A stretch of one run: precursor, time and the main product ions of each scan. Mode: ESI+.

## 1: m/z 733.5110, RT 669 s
118.001[107] 131.098[93] 179.178[68] 187.024[68] 301.132[63] 313.274[98] 327.250[71] 335.214[121] 355.276[67] 356.261[70] 381.292[90] 439.299[152] 489.028[100] 591.505[115] 595.459[107] 642.591[63] 687.532[62] 733.511[999]

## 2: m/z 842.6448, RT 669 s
129.073[182] 153.091[237] 223.114[174] 232.098[139] 363.158[145] 381.254[131] 477.314[244] 528.337[172] 545.210[152] 566.287[149] 576.489[139] 585.521[160] 711.530[209] 728.497[133] 734.983[172] 753.471[131] 840.640[334] 842.649[999]

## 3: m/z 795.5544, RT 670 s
151.111[27] 244.075[26] 253.011[26] 689.493[35] 693.519[25] 705.530[33] 721.430[26] 721.514[256] 722.522[137] 723.502[25] 723.535[34] 725.538[42] 763.521[35] 766.551[38] 791.515[37] 793.509[48] 793.637[24] 795.556[999]

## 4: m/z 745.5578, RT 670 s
137.070[75] 161.140[91] 180.030[96] 195.004[307] 212.054[80] 269.046[94] 458.379[79] 464.212[79] 521.312[173] 617.539[85] 633.438[446] 635.446[188] 636.439[122] 742.501[73] 742.534[75] 743.551[154] 743.586[124] 745.563[999]

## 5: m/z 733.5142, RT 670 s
137.127[130] 153.039[116] 163.148[163] 201.066[122] 206.044[132] 217.171[127] 356.289[227] 375.200[119] 381.296[129] 429.262[122] 439.275[136] 447.439[110] 591.491[187] 592.510[157] 598.003[113] 730.732[176] 731.584[298] 733.514[999]

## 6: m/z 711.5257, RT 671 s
115.084[70] 116.069[70] 134.100[41] 137.069[112] 201.065[39] 377.314[70] 378.319[77] 396.324[59] 413.228[42] 413.276[724] 413.339[38] 414.276[179] 417.313[68] 643.522[244] 644.523[71] 645.526[41] 707.596[48] 711.529[999]

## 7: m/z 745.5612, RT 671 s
119.067[70] 177.173[81] 181.056[63] 195.005[104] 339.275[64] 414.370[74] 431.203[71] 479.225[63] 503.293[88] 521.300[77] 523.342[133] 633.442[245] 634.434[117] 635.466[65] 711.525[143] 742.535[76] 743.573[111] 745.560[999]

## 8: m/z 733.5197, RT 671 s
109.099[122] 117.055[95] 167.972[114] 235.124[109] 242.056[118] 249.020[111] 257.073[99] 284.188[109] 335.144[107] 356.290[140] 381.308[169] 439.281[92] 439.309[103] 590.478[93] 591.496[176] 694.056[91] 719.640[93] 733.521[999]

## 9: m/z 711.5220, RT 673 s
115.084[59] 177.063[40] 201.057[46] 343.218[61] 378.317[47] 396.328[58] 413.274[628] 414.279[129] 415.274[33] 417.314[102] 431.291[43] 547.492[38] 601.483[33] 643.527[53] 644.535[45] 708.612[33] 709.587[48] 711.528[999]

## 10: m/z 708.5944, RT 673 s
115.085[367] 119.084[53] 158.090[84] 159.077[168] 343.217[120] 377.318[269] 378.314[105] 395.334[215] 413.275[999] 413.340[68] 414.279[71] 643.538[93] 705.483[235] 705.556[82] 705.816[151] 706.145[79] 706.477[137] 708.590[88]

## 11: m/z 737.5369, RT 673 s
120.965[184] 164.002[148] 173.018[160] 242.136[270] 247.239[160] 266.252[212] 355.281[164] 385.246[170] 439.287[829] 440.298[240] 481.033[162] 593.064[152] 651.972[152] 669.503[146] 699.468[306] 734.490[214] 735.480[338] 737.539[999]

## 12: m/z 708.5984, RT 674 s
115.086[360] 343.218[149] 359.300[86] 377.315[428] 378.296[261] 395.332[235] 413.165[77] 413.274[999] 414.277[123] 643.527[112] 705.478[274] 705.557[124] 705.811[151] 706.160[110] 706.476[86] 706.515[120] 706.628[81] 706.818[148]

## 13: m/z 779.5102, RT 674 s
185.993[112] 251.160[85] 257.074[87] 259.063[172] 308.326[91] 326.316[85] 371.227[99] 381.307[130] 413.278[140] 641.510[112] 711.523[999] 712.518[531] 713.529[238] 739.502[208] 776.499[168] 776.547[86] 777.380[100] 777.504[136]

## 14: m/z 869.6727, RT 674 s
295.134[65] 323.197[65] 418.276[76] 511.237[61] 533.275[95] 579.384[60] 582.309[66] 592.261[107] 593.284[67] 706.487[87] 733.573[64] 734.464[66] 737.558[70] 784.503[107] 787.435[69] 804.487[92] 813.543[61] 869.667[999]

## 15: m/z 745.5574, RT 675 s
95.071[70] 123.123[77] 125.119[64] 185.987[102] 186.981[55] 195.000[109] 302.178[56] 478.222[60] 521.306[109] 633.439[72] 634.445[66] 634.533[60] 635.458[97] 699.449[60] 703.487[79] 743.500[80] 743.685[67] 745.553[999]

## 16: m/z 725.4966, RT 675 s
117.962[225] 120.961[196] 122.969[187] 164.007[999] 197.129[191] 377.317[189] 411.328[302] 413.271[221] 561.480[339] 583.475[375] 584.475[352] 677.443[325] 677.481[283] 681.458[275] 682.434[246] 685.458[200] 723.448[208] 723.601[643]

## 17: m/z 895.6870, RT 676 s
161.139[60] 218.105[73] 313.993[39] 328.406[69] 418.058[56] 425.200[39] 445.236[46] 455.248[63] 527.219[41] 551.056[44] 696.536[37] 711.521[53] 720.470[46] 746.460[62] 747.528[43] 816.985[41] 893.814[42] 895.685[999]

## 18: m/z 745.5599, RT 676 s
169.085[90] 181.169[90] 194.078[105] 194.999[258] 195.999[105] 209.015[109] 217.044[122] 415.134[105] 432.020[131] 470.994[118] 507.039[114] 521.317[95] 552.547[98] 633.427[135] 635.424[122] 699.454[118] 743.516[202] 745.557[999]

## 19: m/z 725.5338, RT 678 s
115.088[432] 137.072[138] 147.122[147] 155.128[173] 164.010[456] 243.139[161] 318.298[141] 411.315[284] 413.224[173] 413.271[999] 414.297[174] 561.487[190] 562.508[157] 583.467[388] 585.472[146] 677.487[164] 723.592[587] 725.531[574]

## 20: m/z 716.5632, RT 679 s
137.068[999] 138.073[144] 164.006[142] 317.207[228] 399.289[133] 400.299[187] 400.332[173] 417.311[711] 418.304[202] 575.510[166] 601.483[298] 602.495[200] 603.490[125] 605.475[227] 697.559[238] 698.545[234] 714.475[223] 716.571[537]

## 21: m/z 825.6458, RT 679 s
105.076[54] 149.043[53] 161.975[74] 236.043[65] 244.069[55] 480.318[65] 493.223[53] 564.046[57] 671.427[57] 693.537[51] 710.272[60] 721.517[66] 751.535[67] 795.562[100] 796.585[86] 823.536[54] 823.630[74] 825.645[999]

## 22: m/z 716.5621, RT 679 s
137.068[865] 138.069[130] 345.213[119] 413.053[116] 413.271[249] 414.270[139] 417.312[484] 418.317[125] 575.495[257] 576.515[131] 601.471[429] 602.481[329] 605.473[210] 712.527[137] 713.463[299] 713.540[357] 714.509[199] 716.556[999]

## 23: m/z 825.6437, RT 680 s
117.956[58] 158.985[57] 178.054[49] 285.270[50] 328.079[51] 389.048[55] 413.253[47] 530.594[51] 721.514[130] 722.530[48] 753.525[76] 791.462[47] 793.556[75] 795.562[89] 796.477[53] 796.561[53] 823.569[61] 825.642[999]

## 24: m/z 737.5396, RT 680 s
120.961[311] 164.007[557] 439.296[255] 483.056[177] 502.285[280] 565.336[164] 575.507[472] 576.517[195] 583.496[158] 597.492[257] 598.496[257] 615.485[164] 734.462[392] 734.525[203] 734.846[195] 735.440[265] 735.469[229] 737.547[999]

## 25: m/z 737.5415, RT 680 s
164.006[999] 185.987[203] 381.297[205] 413.210[224] 429.285[159] 439.286[836] 440.289[146] 574.490[154] 575.507[906] 576.503[304] 597.495[234] 597.537[160] 598.493[270] 700.465[152] 734.485[322] 735.473[547] 735.532[165] 737.539[973]

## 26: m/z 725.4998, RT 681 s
116.086[199] 120.967[232] 164.008[999] 175.136[226] 393.317[290] 411.317[300] 413.274[367] 561.482[586] 583.475[397] 584.467[461] 636.525[197] 677.252[206] 681.436[611] 683.438[197] 686.448[296] 721.571[222] 721.639[250] 723.591[719]

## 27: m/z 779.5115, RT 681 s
158.961[77] 164.007[74] 167.983[132] 177.129[86] 241.052[102] 259.035[82] 413.271[185] 414.275[85] 431.314[80] 637.508[73] 643.529[90] 711.527[999] 712.524[305] 713.540[96] 740.524[78] 749.557[111] 750.518[84] 777.599[131]

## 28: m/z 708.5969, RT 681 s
115.083[326] 137.064[121] 159.076[114] 201.051[100] 377.314[468] 378.301[198] 395.322[153] 396.329[109] 413.272[999] 413.336[112] 414.264[167] 431.285[92] 549.489[153] 704.561[108] 705.562[233] 706.132[82] 707.009[85] 708.595[135]

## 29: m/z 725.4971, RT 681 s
164.008[999] 169.082[136] 282.047[117] 393.315[187] 404.296[136] 492.304[125] 561.489[148] 562.505[129] 563.487[167] 583.467[434] 584.465[212] 678.477[115] 681.457[280] 686.415[118] 706.843[144] 721.526[138] 722.570[295] 723.582[747]

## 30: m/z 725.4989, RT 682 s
120.964[363] 164.007[516] 223.206[92] 299.286[74] 394.313[87] 411.324[112] 413.267[123] 523.378[78] 561.487[206] 562.491[90] 583.469[180] 584.469[334] 681.454[303] 682.476[84] 685.439[135] 722.451[88] 723.583[324] 725.494[999]

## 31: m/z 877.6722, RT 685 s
191.102[27] 217.108[23] 261.180[16] 309.209[22] 467.108[18] 545.224[19] 620.472[19] 622.486[18] 709.004[22] 712.476[24] 712.525[20] 790.711[17] 805.529[14] 814.556[16] 817.748[21] 818.730[36] 873.098[18] 877.671[999]

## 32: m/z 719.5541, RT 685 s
137.067[999] 159.003[186] 194.996[299] 394.301[237] 417.302[235] 575.495[597] 576.510[416] 577.500[382] 579.498[189] 602.474[303] 605.471[347] 606.487[200] 715.551[429] 716.556[979] 716.699[200] 717.467[188] 717.559[600] 719.556[762]

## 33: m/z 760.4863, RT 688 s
124.936[135] 161.130[90] 167.979[214] 196.005[89] 327.222[170] 367.240[85] 381.297[152] 382.303[108] 413.212[208] 432.392[87] 442.271[90] 616.521[86] 667.596[82] 695.544[95] 696.532[125] 713.470[105] 727.543[137] 760.485[999]

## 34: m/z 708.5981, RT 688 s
115.084[679] 116.079[116] 120.965[350] 164.008[422] 239.238[159] 355.281[117] 377.317[364] 378.292[259] 395.321[323] 413.274[999] 414.277[183] 549.484[288] 571.463[463] 669.452[126] 705.470[153] 705.549[134] 705.824[121] 708.593[170]

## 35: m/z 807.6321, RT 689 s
132.066[33] 194.974[28] 200.120[33] 229.002[33] 357.237[29] 373.271[32] 449.136[36] 667.628[33] 737.529[68] 738.570[34] 739.548[27] 741.551[28] 775.424[32] 786.643[37] 787.494[31] 804.521[44] 805.522[35] 807.630[999]

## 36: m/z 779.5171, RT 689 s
165.005[196] 271.098[184] 381.294[206] 413.269[413] 451.265[186] 499.351[173] 581.405[169] 623.490[221] 627.503[183] 641.517[227] 711.535[999] 712.530[620] 712.582[173] 739.474[238] 747.521[192] 747.582[198] 749.546[236] 750.552[213]

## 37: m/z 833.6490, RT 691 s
173.063[20] 183.091[22] 184.075[29] 220.223[20] 287.152[28] 309.283[23] 359.152[25] 379.067[24] 534.184[23] 549.471[23] 635.107[22] 689.544[22] 762.509[59] 767.490[25] 830.463[25] 830.831[25] 831.263[23] 833.650[999]

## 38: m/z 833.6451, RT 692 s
115.085[28] 123.031[20] 131.095[26] 167.978[26] 217.082[25] 219.223[19] 240.012[24] 351.300[23] 353.283[22] 519.292[19] 667.569[25] 711.538[23] 747.402[19] 760.482[19] 831.608[28] 831.714[32] 831.791[25] 833.648[999]

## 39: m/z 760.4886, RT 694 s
109.098[52] 142.932[48] 167.977[172] 185.985[77] 226.021[49] 327.227[102] 381.302[101] 413.207[138] 432.009[47] 441.237[111] 478.230[73] 695.531[100] 717.442[58] 726.553[49] 757.508[50] 758.542[79] 758.649[53] 760.486[999]

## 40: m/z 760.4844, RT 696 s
120.967[70] 167.977[157] 185.993[75] 195.003[93] 240.035[77] 327.231[89] 381.296[149] 382.297[75] 413.211[99] 414.214[107] 441.227[101] 478.230[134] 479.234[75] 619.519[70] 717.447[119] 757.511[89] 758.514[99] 760.485[999]

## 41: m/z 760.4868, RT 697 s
167.981[127] 184.073[55] 185.987[56] 195.001[97] 265.252[97] 299.193[70] 327.225[151] 378.264[58] 381.306[122] 413.205[290] 414.201[74] 442.237[56] 478.228[98] 695.527[153] 696.531[66] 726.554[67] 758.476[55] 760.486[999]

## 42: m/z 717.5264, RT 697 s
95.083[93] 109.097[73] 137.068[387] 137.131[82] 164.007[86] 237.221[115] 265.255[75] 417.310[167] 550.482[131] 573.471[72] 575.498[999] 576.505[513] 601.476[219] 713.392[69] 713.477[135] 714.469[400] 715.477[112] 715.560[565]

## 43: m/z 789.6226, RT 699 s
101.075[50] 115.968[43] 151.133[28] 167.978[30] 191.013[31] 224.002[36] 315.200[38] 325.139[32] 357.222[37] 358.247[29] 377.036[31] 390.679[30] 709.380[48] 720.576[37] 725.657[31] 726.534[36] 751.395[35] 789.622[999]

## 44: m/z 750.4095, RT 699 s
128.074[29] 185.800[31] 301.201[32] 315.209[28] 565.355[31] 606.507[37] 653.325[29] 694.356[37] 709.303[41] 709.382[999] 710.385[416] 711.378[516] 712.382[127] 713.471[118] 714.456[31] 746.470[76] 747.471[36] 748.517[36]

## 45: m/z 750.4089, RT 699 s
605.512[20] 693.367[55] 709.379[999] 710.327[35] 710.389[380] 711.381[540] 712.291[21] 712.382[141] 713.382[27] 713.476[34] 748.493[29]

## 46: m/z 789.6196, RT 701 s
101.076[148] 135.118[65] 191.013[70] 269.029[91] 271.010[97] 313.244[78] 315.187[124] 508.250[72] 549.495[86] 634.538[103] 709.370[126] 710.377[87] 720.458[88] 725.538[81] 747.427[71] 786.492[85] 787.537[147] 789.615[999]

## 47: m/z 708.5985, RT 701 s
115.084[518] 120.965[436] 133.098[182] 159.075[164] 164.007[766] 239.235[189] 343.218[207] 377.312[437] 378.296[468] 395.324[604] 396.328[146] 413.269[633] 415.225[140] 549.486[999] 571.474[961] 669.439[402] 705.557[289] 708.595[138]

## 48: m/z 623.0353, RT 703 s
109.096[163] 115.085[769] 116.073[180] 264.794[126] 323.268[208] 333.296[386] 351.301[999] 352.290[340] 354.952[130] 368.307[169] 369.315[553] 371.343[208] 387.239[126] 477.993[135] 540.011[134] 540.037[152] 619.369[239] 623.030[807]

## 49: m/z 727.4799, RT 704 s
117.960[78] 135.111[74] 137.067[131] 164.011[316] 218.086[78] 250.108[96] 304.158[88] 413.265[185] 413.325[95] 430.248[80] 561.504[215] 583.469[164] 584.463[126] 682.442[116] 685.419[226] 724.490[95] 725.542[323] 727.484[999]

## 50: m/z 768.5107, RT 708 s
98.106[61] 101.070[48] 161.019[63] 181.056[61] 195.006[94] 205.016[67] 243.170[55] 414.283[58] 423.114[53] 456.271[70] 575.523[48] 583.494[65] 605.519[101] 725.481[195] 726.470[74] 727.485[999] 728.489[321] 729.487[53]

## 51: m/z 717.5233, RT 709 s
95.085[68] 109.105[73] 120.966[72] 121.102[65] 137.069[193] 163.147[86] 164.011[180] 237.219[173] 265.261[75] 280.267[67] 550.493[72] 573.487[138] 575.508[999] 576.511[536] 601.487[82] 602.496[73] 714.482[106] 715.557[450]

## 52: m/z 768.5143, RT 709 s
120.967[97] 164.026[99] 178.025[100] 271.986[133] 359.288[103] 401.230[82] 441.238[162] 461.228[104] 607.503[79] 627.499[151] 707.586[87] 725.467[308] 726.475[108] 727.481[999] 728.482[201] 730.707[137] 766.532[113] 768.508[350]

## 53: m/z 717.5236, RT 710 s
97.099[59] 137.067[200] 163.148[75] 164.011[69] 219.219[51] 237.220[56] 265.255[75] 280.265[57] 311.257[49] 417.303[101] 550.487[54] 572.488[67] 575.501[999] 576.500[372] 577.506[101] 605.481[46] 714.467[79] 715.556[275]

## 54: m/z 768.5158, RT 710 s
149.136[71] 164.006[100] 195.001[88] 587.289[86] 605.477[95] 605.526[93] 649.449[78] 706.501[79] 725.468[275] 725.624[71] 727.479[999] 728.493[391] 729.486[139] 765.549[66] 765.666[82] 766.548[67] 766.626[66] 768.511[155]

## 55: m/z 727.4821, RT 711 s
164.006[65] 196.059[106] 218.083[38] 236.092[98] 238.104[40] 250.109[151] 262.102[36] 318.171[43] 386.233[33] 413.275[104] 561.487[64] 583.463[49] 584.471[69] 685.429[34] 725.174[35] 725.497[36] 725.546[155] 727.483[999]

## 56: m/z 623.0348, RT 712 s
115.085[406] 125.129[264] 133.107[175] 141.064[281] 308.294[244] 324.270[164] 351.296[734] 352.290[334] 369.307[999] 370.296[189] 387.315[287] 477.987[222] 539.999[478] 558.000[317] 620.598[192] 621.363[188] 621.404[213] 623.029[990]

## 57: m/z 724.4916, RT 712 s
109.107[264] 111.111[266] 115.087[296] 120.966[539] 164.007[287] 236.085[284] 250.103[721] 251.104[321] 399.203[255] 413.209[321] 413.274[917] 561.416[341] 561.480[412] 562.494[375] 579.340[291] 583.479[999] 721.456[273] 724.493[790]

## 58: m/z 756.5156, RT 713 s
95.095[269] 164.009[467] 167.980[547] 172.081[261] 176.991[306] 184.077[289] 185.993[249] 381.297[999] 385.325[291] 441.240[296] 478.235[414] 598.521[223] 711.471[384] 712.453[249] 713.477[419] 714.483[524] 717.445[241] 756.525[462]

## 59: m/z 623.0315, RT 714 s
115.086[999] 116.091[156] 125.957[122] 333.290[251] 351.303[763] 352.289[221] 365.176[110] 369.314[426] 370.331[157] 371.324[226] 377.312[127] 387.325[386] 475.989[110] 478.005[172] 539.942[120] 540.005[315] 620.612[122] 623.032[795]

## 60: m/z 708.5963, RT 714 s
115.085[659] 120.965[771] 159.075[353] 164.008[999] 239.233[178] 377.312[602] 378.301[424] 395.327[340] 396.328[218] 413.201[185] 413.273[692] 414.286[169] 453.218[145] 549.485[962] 571.471[877] 669.457[317] 705.490[241] 705.549[210]

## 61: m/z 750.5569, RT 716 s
124.122[98] 354.307[97] 439.202[110] 439.297[117] 453.209[177] 454.238[126] 579.354[116] 580.322[95] 606.529[161] 607.519[92] 705.501[999] 706.514[332] 707.503[102] 711.455[175] 746.661[210] 747.470[121] 747.659[123] 747.990[102]

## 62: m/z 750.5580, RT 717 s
109.117[135] 184.935[104] 306.176[115] 335.297[115] 437.216[106] 453.218[306] 579.355[370] 580.346[181] 591.503[112] 704.476[125] 705.492[999] 706.502[804] 710.464[105] 711.459[142] 746.192[106] 746.519[131] 747.476[194] 748.651[144]

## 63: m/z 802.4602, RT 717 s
101.072[365] 167.976[123] 229.022[128] 265.937[123] 343.207[139] 439.280[114] 453.215[106] 465.158[112] 480.245[106] 577.513[108] 681.179[137] 734.461[999] 735.471[529] 737.524[130] 738.518[140] 782.883[136] 785.539[111] 802.459[201]

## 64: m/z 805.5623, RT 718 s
101.070[999] 102.072[151] 233.171[195] 270.031[158] 299.199[188] 413.214[158] 478.233[338] 517.488[170] 734.477[970] 735.465[624] 737.543[158] 738.466[143] 739.561[143] 801.488[223] 802.559[227] 802.888[137] 803.073[135] 803.627[229]

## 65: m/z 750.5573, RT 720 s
109.099[121] 145.992[107] 188.147[127] 231.047[111] 271.119[131] 327.071[152] 342.155[106] 345.273[116] 426.263[117] 453.222[242] 453.251[156] 579.353[311] 580.360[214] 705.500[999] 706.499[466] 707.508[190] 711.443[159] 711.474[141]

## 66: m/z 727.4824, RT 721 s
151.151[5] 164.007[25] 165.004[7] 197.079[12] 220.079[7] 235.099[30] 236.101[11] 413.237[8] 413.280[22] 414.284[7] 561.494[10] 562.493[8] 583.482[9] 724.827[8] 725.169[11] 725.465[10] 725.551[19] 727.483[999]

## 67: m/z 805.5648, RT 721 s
101.068[999] 101.116[187] 256.091[178] 344.233[127] 401.238[136] 414.238[130] 439.291[317] 443.226[117] 458.254[110] 541.367[191] 577.501[136] 720.554[111] 734.451[457] 735.479[191] 736.471[195] 738.514[115] 802.794[125] 803.173[187]

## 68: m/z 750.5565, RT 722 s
195.000[136] 271.094[153] 273.972[117] 283.256[126] 327.086[117] 453.218[220] 454.199[125] 545.383[128] 579.366[332] 580.368[248] 605.517[126] 607.535[136] 612.394[106] 705.502[999] 706.423[124] 706.506[563] 748.538[152] 750.546[116]

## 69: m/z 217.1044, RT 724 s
161.090[42] 172.120[67] 173.081[101] 174.101[49] 175.144[70] 201.110[57] 217.105[999]

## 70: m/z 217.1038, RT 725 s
107.057[51] 120.077[52] 128.971[63] 156.072[109] 162.110[75] 174.099[52] 187.131[80] 188.094[71] 217.103[999]

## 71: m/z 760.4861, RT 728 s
109.097[104] 164.007[92] 167.978[100] 184.072[239] 185.987[89] 265.253[91] 353.269[107] 381.298[686] 382.302[239] 413.206[166] 453.227[79] 478.229[240] 506.268[98] 575.502[141] 619.527[162] 713.466[92] 714.473[93] 760.484[999]

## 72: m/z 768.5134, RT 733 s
164.007[241] 226.952[196] 346.279[81] 359.294[113] 429.193[96] 442.251[96] 455.248[184] 455.276[175] 605.526[149] 606.504[84] 627.489[215] 628.523[85] 725.471[999] 726.470[303] 727.483[386] 728.493[152] 766.456[109] 768.510[414]

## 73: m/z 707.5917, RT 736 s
109.101[256] 115.084[644] 133.093[265] 164.006[247] 355.286[493] 377.311[999] 378.319[367] 379.310[241] 395.323[543] 396.321[233] 413.283[261] 549.481[403] 565.469[705] 566.490[223] 567.496[223] 669.437[449] 704.562[315] 707.595[424]

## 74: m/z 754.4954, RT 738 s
120.965[326] 164.006[357] 184.074[999] 345.270[552] 346.281[201] 367.278[214] 441.222[249] 441.242[295] 447.217[205] 575.512[204] 591.505[459] 613.483[330] 631.504[205] 695.527[194] 711.456[765] 713.471[838] 714.461[241] 714.497[208]

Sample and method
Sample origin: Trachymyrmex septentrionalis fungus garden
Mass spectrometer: maXis
Preparation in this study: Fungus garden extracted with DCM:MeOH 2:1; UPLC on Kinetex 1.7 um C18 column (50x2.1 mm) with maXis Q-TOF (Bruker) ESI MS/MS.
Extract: DCM:MeOH 2:1
Method: C18 UHPLC, maXis Q-TOF ESI
Material: fungus garden
Study: 20180213 NSF FGA metadata MassIVE
Keywords: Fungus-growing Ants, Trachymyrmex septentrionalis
